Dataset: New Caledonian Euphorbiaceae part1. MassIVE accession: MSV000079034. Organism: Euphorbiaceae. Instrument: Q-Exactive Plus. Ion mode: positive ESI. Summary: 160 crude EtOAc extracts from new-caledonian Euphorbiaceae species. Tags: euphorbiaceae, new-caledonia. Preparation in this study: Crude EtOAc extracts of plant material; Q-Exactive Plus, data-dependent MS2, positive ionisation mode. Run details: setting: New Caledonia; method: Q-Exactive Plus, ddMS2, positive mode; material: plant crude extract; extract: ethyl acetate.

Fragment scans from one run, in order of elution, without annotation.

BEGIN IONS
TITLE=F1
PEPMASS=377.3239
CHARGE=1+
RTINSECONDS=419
377.3242 13
252.1891 10
251.1815 10
211.1498 5
159.1180 11
157.1025 18
121.1024 6
109.1023 7
107.0867 7
95.0867 8
83.0867 23
81.0711 21
69.0711 100
57.0711 18
END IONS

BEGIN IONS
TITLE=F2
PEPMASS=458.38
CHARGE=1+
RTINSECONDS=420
203.1792 50
191.1794 32
189.1636 50
177.1637 33
163.1480 75
161.1324 25
149.1325 37
135.1167 43
121.1013 46
119.0856 26
109.1014 58
107.0858 51
95.0858 100
81.0703 34
END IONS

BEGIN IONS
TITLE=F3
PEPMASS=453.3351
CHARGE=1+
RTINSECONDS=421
453.3369 66
233.1532 60
229.1586 71
205.1586 100
201.1638 46
163.1115 43
145.1010 41
133.1010 47
121.1012 53
119.0854 46
109.1013 57
107.0859 49
95.0859 66
81.0704 38
END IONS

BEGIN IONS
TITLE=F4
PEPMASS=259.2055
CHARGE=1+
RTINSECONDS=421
259.2054 41
201.1635 40
185.1324 22
175.1480 100
161.1324 31
159.1169 34
145.1011 29
133.1011 27
123.1169 31
119.0856 42
95.0858 21
85.0652 27
71.0496 26
69.0704 33
END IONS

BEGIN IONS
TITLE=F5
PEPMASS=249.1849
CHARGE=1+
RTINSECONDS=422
204.1830 9
203.1794 100
161.1323 13
153.0910 9
147.1167 22
135.1169 11
133.1012 31
121.1013 15
119.0857 20
109.1015 16
107.0857 18
95.0859 22
93.0703 10
81.0703 9
END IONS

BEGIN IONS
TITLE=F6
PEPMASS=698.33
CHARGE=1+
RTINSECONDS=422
698.3265 23
639.3071 6
638.3052 76
637.3022 100
594.2792 8
593.2762 9
535.2697 8
534.2576 8
533.2550 16
473.2336 9
462.2362 7
461.2326 16
460.2234 9
459.2163 7
END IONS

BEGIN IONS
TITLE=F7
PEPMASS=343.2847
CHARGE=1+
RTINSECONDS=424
123.1170 11
109.1014 34
107.0493 9
97.1015 13
95.0859 64
87.0445 13
85.1017 51
83.0861 28
81.0704 39
71.0861 82
69.0705 24
69.0341 24
67.0548 25
57.0706 100
END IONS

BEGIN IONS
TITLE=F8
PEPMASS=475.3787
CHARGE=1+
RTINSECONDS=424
205.1590 31
159.1169 26
147.1168 29
143.1067 100
133.1012 28
127.1119 35
125.0962 75
121.1013 42
119.0856 24
109.1015 39
107.0858 52
95.0859 40
81.0703 31
71.0498 27
END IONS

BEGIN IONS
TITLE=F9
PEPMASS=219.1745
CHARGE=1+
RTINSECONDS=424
219.1764 100
201.1659 8
161.1341 10
159.1183 6
145.1025 6
134.9591 13
123.1181 56
121.1027 8
107.0869 7
95.0868 8
81.0711 8
81.0348 71
69.0711 6
53.0398 7
END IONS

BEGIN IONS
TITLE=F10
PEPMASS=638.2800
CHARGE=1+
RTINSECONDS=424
588.2379 18
587.2350 22
561.2493 9
560.2427 75
559.2396 100
550.2587 10
549.2557 14
532.2540 11
531.2499 19
518.2339 14
517.2289 24
513.1965 9
500.2284 9
499.2177 12
END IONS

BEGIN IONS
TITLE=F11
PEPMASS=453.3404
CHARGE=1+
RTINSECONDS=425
453.3437 88
201.1652 50
175.1494 55
159.1180 55
147.1183 60
145.1029 57
133.1024 72
121.1027 70
119.0868 71
109.1024 95
107.0868 83
95.0868 100
93.0710 58
81.0711 70
END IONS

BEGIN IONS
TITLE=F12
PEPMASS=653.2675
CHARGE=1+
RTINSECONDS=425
607.2551 29
576.2325 16
575.2281 50
566.2518 57
565.2442 18
551.2284 22
549.2499 72
521.2550 24
518.2296 19
517.2233 100
515.2089 19
480.2148 16
479.2069 48
435.2174 23
END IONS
